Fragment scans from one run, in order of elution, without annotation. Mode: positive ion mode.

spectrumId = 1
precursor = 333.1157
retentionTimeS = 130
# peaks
89.0637 : 4
136.0772 : 4
206.0985 : 5
215.0003 : 4
225.1605 : 4
227.2009 : 7
268.0967 : 5
275.1125 : 9
276.1092 : 5
333.1174 : 100

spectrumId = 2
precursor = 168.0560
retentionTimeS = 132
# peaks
74.9782 : 13
79.0575 : 12
113.1481 : 19
126.0399 : 20
139.0544 : 26
145.0577 : 16
148.0595 : 34
149.1131 : 13
162.0116 : 18
168.0560 : 100

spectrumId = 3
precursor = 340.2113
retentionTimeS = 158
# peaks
80.0565 : 12
87.0459 : 7
89.0613 : 100
102.0688 : 17
124.0809 : 15
133.0875 : 55
146.0955 : 6
155.0994 : 12
177.1139 : 18
178.1166 : 5

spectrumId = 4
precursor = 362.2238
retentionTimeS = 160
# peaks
80.0562 : 17
87.0465 : 12
89.0614 : 100
102.0691 : 27
124.0829 : 16
133.0872 : 74
134.0929 : 6
146.0955 : 5
155.1015 : 8
177.1127 : 22

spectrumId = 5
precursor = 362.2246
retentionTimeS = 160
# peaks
80.0571 : 12
87.0463 : 11
89.0614 : 100
102.0689 : 20
124.0817 : 21
133.0878 : 65
134.0912 : 9
146.0961 : 14
155.0993 : 7
177.1126 : 28

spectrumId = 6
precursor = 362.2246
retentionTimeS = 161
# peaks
80.0561 : 23
87.0474 : 14
89.0609 : 100
90.0634 : 6
102.0689 : 23
124.0804 : 14
133.0863 : 60
146.0944 : 13
177.1120 : 26
178.1167 : 8

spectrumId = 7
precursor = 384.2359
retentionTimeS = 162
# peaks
80.0563 : 28
87.0459 : 22
89.0610 : 100
90.0649 : 8
102.0689 : 29
124.0833 : 26
133.0860 : 82
146.0954 : 15
155.0997 : 10
177.1125 : 25

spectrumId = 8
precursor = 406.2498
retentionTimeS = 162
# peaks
80.0569 : 18
89.0612 : 100
102.0693 : 16
124.0826 : 14
133.0865 : 48
146.0976 : 7
155.1030 : 13
166.0892 : 8
177.1128 : 25
403.7109 : 6

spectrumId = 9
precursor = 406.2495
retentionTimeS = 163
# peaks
80.0554 : 15
87.0465 : 16
89.0618 : 100
102.0690 : 25
124.0807 : 18
133.0872 : 61
134.0896 : 11
146.0952 : 10
155.1009 : 11
177.1134 : 15

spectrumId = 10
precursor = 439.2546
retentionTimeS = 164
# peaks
87.0466 : 13
89.0611 : 100
107.0723 : 11
133.0866 : 93
144.0789 : 29
155.0990 : 8
166.0918 : 33
177.1143 : 41
221.1376 : 9
437.2376 : 96

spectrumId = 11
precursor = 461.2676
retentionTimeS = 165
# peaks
89.0617 : 100
102.0680 : 9
124.0818 : 8
133.0871 : 75
144.0786 : 30
155.1014 : 8
166.0912 : 23
177.1148 : 39
221.1394 : 16
283.1749 : 13

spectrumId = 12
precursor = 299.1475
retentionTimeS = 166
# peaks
117.0745 : 6
121.0684 : 7
126.0901 : 9
139.0400 : 6
148.0752 : 10
165.0678 : 7
182.1072 : 6
202.1089 : 9
259.1360 : 8
299.1458 : 100

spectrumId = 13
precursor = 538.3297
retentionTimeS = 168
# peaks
87.0463 : 20
89.0612 : 100
102.0691 : 11
124.0820 : 11
133.0874 : 69
146.0962 : 8
155.0998 : 8
177.1140 : 31
221.1387 : 10
535.2772 : 8

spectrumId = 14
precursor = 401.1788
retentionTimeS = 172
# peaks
80.0576 : 7
124.0857 : 5
130.0651 : 4
135.0835 : 4
137.0212 : 4
331.2188 : 5
399.1628 : 6
399.1964 : 4
399.2285 : 7
401.1792 : 100

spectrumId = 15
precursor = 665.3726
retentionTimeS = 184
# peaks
89.0620 : 9
123.0491 : 4
133.0879 : 8
229.1446 : 5
231.1111 : 4
301.1591 : 4
521.2675 : 5
663.2659 : 4
663.3229 : 4
665.3721 : 100

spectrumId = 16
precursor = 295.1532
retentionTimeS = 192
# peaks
120.0848 : 21
121.1036 : 23
224.0938 : 14
232.0768 : 15
235.1318 : 24
235.1674 : 13
237.1199 : 16
237.1432 : 15
277.2167 : 17
295.1499 : 100

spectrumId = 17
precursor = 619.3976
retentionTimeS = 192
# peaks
143.1076 : 20
168.1029 : 10
186.1142 : 8
214.1105 : 9
232.1185 : 14
388.2860 : 97
389.2896 : 32
529.3640 : 26
530.3672 : 11
619.3982 : 100

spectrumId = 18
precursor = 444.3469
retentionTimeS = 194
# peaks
128.0717 : 30
145.1024 : 4
147.1209 : 6
161.1348 : 8
255.2109 : 6
273.2187 : 7
428.3174 : 57
429.3206 : 13
430.3319 : 100
444.3467 : 36

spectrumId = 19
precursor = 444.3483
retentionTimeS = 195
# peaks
100.0786 : 4
128.0715 : 32
133.1019 : 5
161.1356 : 7
253.1945 : 4
255.2127 : 5
428.3183 : 100
429.3208 : 16
430.3316 : 78
444.3478 : 28

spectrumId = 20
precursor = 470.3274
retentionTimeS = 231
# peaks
91.0538 : 4
119.0753 : 6
171.1401 : 6
185.1531 : 13
186.1604 : 5
423.3131 : 14
424.3245 : 8
452.3156 : 87
453.3203 : 26
470.3263 : 100

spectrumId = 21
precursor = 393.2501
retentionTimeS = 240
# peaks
81.0722 : 11
133.1035 : 12
145.0998 : 15
171.1391 : 100
172.1411 : 14
215.1774 : 10
309.2603 : 23
337.2534 : 15
355.2659 : 24
373.2740 : 27

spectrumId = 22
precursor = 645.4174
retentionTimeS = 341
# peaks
171.1394 : 2
172.1432 : 1
242.2855 : 1
255.2325 : 4
345.2827 : 1
501.3075 : 2
642.4670 : 1
643.4059 : 1
643.4754 : 1
645.4171 : 100

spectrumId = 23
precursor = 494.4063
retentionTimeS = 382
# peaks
283.2647 : 100
284.2684 : 19

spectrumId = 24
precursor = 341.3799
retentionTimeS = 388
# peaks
81.0894 : 78
83.1062 : 20
95.1072 : 100
97.1232 : 54
109.1265 : 57
111.1430 : 21
123.1437 : 19
137.1629 : 14
263.3270 : 20
339.3450 : 19

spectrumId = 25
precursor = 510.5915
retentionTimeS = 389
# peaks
81.1065 : 9
95.1279 : 9
109.1484 : 6
121.1541 : 6
133.1598 : 10
135.1759 : 8
142.0883 : 100
147.1818 : 20
161.2031 : 15
175.2239 : 7

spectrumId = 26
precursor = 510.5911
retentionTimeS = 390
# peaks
81.1069 : 6
93.1100 : 4
109.1506 : 9
121.1546 : 5
133.1597 : 6
135.1763 : 10
142.0883 : 100
147.1807 : 16
161.2031 : 16
175.2242 : 6

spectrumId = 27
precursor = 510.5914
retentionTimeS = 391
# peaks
81.1061 : 4
95.1280 : 5
121.1545 : 6
133.1594 : 8
135.1764 : 9
142.0884 : 100
147.1817 : 19
149.1966 : 5
161.2021 : 14
175.2243 : 5

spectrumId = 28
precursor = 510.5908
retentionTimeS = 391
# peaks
81.1071 : 4
95.1281 : 4
109.1501 : 4
121.1544 : 4
133.1597 : 3
135.1759 : 6
142.0884 : 100
147.1808 : 9
149.1975 : 4
161.2026 : 9

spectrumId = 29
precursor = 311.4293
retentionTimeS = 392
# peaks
81.1056 : 89
93.1096 : 34
95.1277 : 32
97.1073 : 28
107.1321 : 50
109.1485 : 69
111.1283 : 49
121.1552 : 100
135.1768 : 98
149.1963 : 72

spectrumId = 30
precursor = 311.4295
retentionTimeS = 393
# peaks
81.1075 : 37
93.1110 : 53
95.1282 : 85
97.1071 : 45
107.1336 : 46
109.1487 : 49
121.1538 : 69
135.1762 : 100
139.1709 : 38
149.1969 : 54

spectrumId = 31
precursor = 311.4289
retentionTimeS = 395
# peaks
81.1060 : 27
93.1106 : 55
95.1280 : 46
97.1066 : 41
107.1320 : 49
109.1496 : 51
111.1272 : 40
121.1551 : 100
135.1752 : 68
153.1961 : 25

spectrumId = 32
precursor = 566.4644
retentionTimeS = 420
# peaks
89.0615 : 3
133.0879 : 2
311.2956 : 100
312.2989 : 20
549.4351 : 4

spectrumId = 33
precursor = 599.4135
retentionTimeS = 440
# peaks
133.0866 : 1
177.1137 : 1
227.2022 : 1
312.2990 : 1
313.3005 : 1
315.1383 : 1
553.4048 : 1
579.4744 : 1
597.4355 : 1
599.4133 : 100

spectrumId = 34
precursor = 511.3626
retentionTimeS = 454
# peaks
95.0875 : 1
142.0272 : 12
161.1391 : 1
175.1512 : 2
207.0761 : 1
217.1990 : 1
227.2030 : 4
369.3591 : 3
508.4146 : 4
511.3619 : 100

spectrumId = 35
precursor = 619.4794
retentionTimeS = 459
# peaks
171.1400 : 92
172.1402 : 7
199.1718 : 30
200.1731 : 5
227.2016 : 30
228.2075 : 7
255.2331 : 100
256.2375 : 20
339.3249 : 9
616.4505 : 10

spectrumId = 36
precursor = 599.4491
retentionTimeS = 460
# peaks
91.0531 : 2
95.0877 : 1
105.0714 : 2
227.1994 : 10
228.2089 : 2
279.2352 : 2
417.3712 : 2
596.4243 : 3
597.4346 : 68
599.4506 : 100

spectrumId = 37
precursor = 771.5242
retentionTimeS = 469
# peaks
173.1570 : 2
227.2014 : 8
228.2061 : 4
311.2990 : 3
457.2763 : 3
517.2962 : 2
545.3329 : 18
546.3370 : 5
767.5596 : 3
771.5247 : 100

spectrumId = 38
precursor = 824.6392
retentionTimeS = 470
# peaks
171.1392 : 37
172.1426 : 4
199.1686 : 6
227.2016 : 100
228.2046 : 16
255.2337 : 6
283.2639 : 35
284.2670 : 7
824.6451 : 30

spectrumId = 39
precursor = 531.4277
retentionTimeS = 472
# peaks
171.1404 : 76
172.1422 : 23
199.1696 : 43
200.1783 : 6
227.2034 : 51
228.2030 : 7
255.2334 : 100
256.2375 : 27
339.3255 : 5
510.4903 : 5

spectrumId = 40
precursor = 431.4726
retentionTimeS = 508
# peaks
99.0132 : 45
137.1357 : 17
149.1385 : 21
151.1180 : 46
165.1386 : 98
166.1427 : 21
167.1182 : 44
191.1593 : 27
429.4934 : 100
431.4735 : 94

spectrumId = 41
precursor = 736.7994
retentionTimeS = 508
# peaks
199.2261 : 9
227.2652 : 100
228.2690 : 13
255.3042 : 95
256.3072 : 15
283.3446 : 12
284.3456 : 2
736.7997 : 32

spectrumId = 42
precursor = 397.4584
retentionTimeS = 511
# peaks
79.0768 : 7
81.0933 : 7
97.0933 : 46
97.1289 : 10
109.0965 : 48
123.1155 : 14
134.1348 : 11
163.1593 : 5
395.4595 : 20
397.4568 : 100

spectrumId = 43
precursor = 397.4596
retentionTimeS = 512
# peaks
81.0931 : 7
97.0929 : 44
109.0967 : 39
123.1155 : 11
131.1237 : 11
134.1382 : 10
149.1767 : 7
313.3404 : 8
395.4636 : 34
397.4579 : 100

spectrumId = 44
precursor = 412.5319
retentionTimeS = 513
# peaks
83.1146 : 28
87.0692 : 35
95.1131 : 39
111.1480 : 49
112.1490 : 24
135.1583 : 46
151.1182 : 100
237.2212 : 28
288.3556 : 27
410.5014 : 64

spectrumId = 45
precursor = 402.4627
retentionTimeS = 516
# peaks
136.0922 : 15
137.0995 : 24
138.1069 : 11
149.1407 : 3
150.1104 : 4
163.1209 : 3
177.1413 : 21
191.1628 : 3
400.4796 : 5
402.4619 : 100

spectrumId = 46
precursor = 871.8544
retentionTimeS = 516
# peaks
227.2658 : 11
255.3032 : 4
283.3437 : 5
589.5196 : 8
617.5589 : 5
645.5917 : 5
646.6032 : 4
867.8988 : 4
868.8998 : 3
871.8547 : 100

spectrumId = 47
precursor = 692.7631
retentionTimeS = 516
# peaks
95.1128 : 4
171.1862 : 15
199.2263 : 18
227.2656 : 100
228.2731 : 9
255.3036 : 75
256.3080 : 12
283.3444 : 21
311.3781 : 16
692.7560 : 28

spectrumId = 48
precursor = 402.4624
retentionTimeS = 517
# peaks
108.0887 : 6
121.1007 : 4
135.1199 : 3
136.0914 : 18
137.0989 : 59
138.1071 : 15
150.1103 : 6
163.1214 : 5
177.1409 : 28
402.4624 : 100

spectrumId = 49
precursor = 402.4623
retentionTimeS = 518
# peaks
121.0999 : 6
136.0903 : 9
137.0992 : 39
138.1069 : 18
150.1096 : 5
163.1231 : 5
177.1422 : 28
178.1444 : 5
191.1611 : 3
402.4641 : 100

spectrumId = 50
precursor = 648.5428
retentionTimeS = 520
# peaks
109.1028 : 3
117.0920 : 7
199.1685 : 4
227.2021 : 97
228.2057 : 10
255.2328 : 100
256.2348 : 10
257.2429 : 3
283.2642 : 6
648.5430 : 9

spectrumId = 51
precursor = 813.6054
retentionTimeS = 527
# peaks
227.2010 : 2
228.2059 : 1
255.2320 : 4
256.2358 : 2
283.2625 : 2
284.2663 : 1
535.2689 : 1
809.6534 : 2
810.6583 : 1
813.6053 : 100

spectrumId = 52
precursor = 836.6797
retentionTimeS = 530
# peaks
199.1709 : 12
227.2017 : 100
228.2052 : 18
255.2338 : 50
256.2354 : 12
283.2644 : 86
284.2675 : 17
309.2795 : 33
834.6619 : 16
836.6833 : 92

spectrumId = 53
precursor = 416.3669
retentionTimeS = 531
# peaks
122.0746 : 5
123.0823 : 11
150.0683 : 11
151.0767 : 100
152.0817 : 8
163.0770 : 3
177.0931 : 5
191.1075 : 13
205.1247 : 4
416.3675 : 82

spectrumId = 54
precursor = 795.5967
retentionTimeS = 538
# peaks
227.2007 : 14
228.2060 : 6
255.2336 : 8
283.2644 : 13
284.2681 : 6
309.2792 : 3
310.2851 : 2
792.6555 : 15
793.6568 : 8
795.5967 : 100

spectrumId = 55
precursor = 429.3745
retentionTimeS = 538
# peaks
137.0992 : 9
149.0963 : 9
163.1126 : 9
165.0919 : 78
166.0926 : 17
177.0911 : 14
219.1404 : 16
427.3672 : 9
427.4013 : 26
429.3723 : 100

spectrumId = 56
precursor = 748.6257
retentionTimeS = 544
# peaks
227.2017 : 100
228.2046 : 18
255.2334 : 25
283.2621 : 67
284.2657 : 14
309.2789 : 26
310.2803 : 8
311.2919 : 7
746.6103 : 13
748.6302 : 25

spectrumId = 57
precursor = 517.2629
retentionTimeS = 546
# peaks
264.2683 : 36
417.2116 : 5
431.2268 : 6
473.1984 : 7
487.2086 : 8
488.2260 : 18
489.2383 : 7
503.2343 : 6
515.3521 : 6
517.2624 : 100

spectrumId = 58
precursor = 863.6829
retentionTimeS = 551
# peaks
227.2023 : 57
228.2032 : 6
255.2333 : 92
256.2353 : 19
283.2648 : 100
284.2667 : 18
311.2959 : 47
312.2998 : 12
313.3045 : 2

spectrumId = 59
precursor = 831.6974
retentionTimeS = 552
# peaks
283.2656 : 100
284.2687 : 16
311.2972 : 97
312.3001 : 20
313.2999 : 2

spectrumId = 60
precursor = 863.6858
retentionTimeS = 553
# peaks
227.2025 : 100
228.2049 : 19
255.2340 : 66
256.2382 : 10
283.2649 : 56
284.2679 : 14
311.2957 : 91
312.2990 : 21
313.3033 : 2

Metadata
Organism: Homo sapiens
Instrument: maXis
Study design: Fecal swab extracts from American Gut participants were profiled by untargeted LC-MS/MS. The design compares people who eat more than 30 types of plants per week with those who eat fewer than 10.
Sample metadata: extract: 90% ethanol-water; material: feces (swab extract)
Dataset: AMG Veg 500 09222016
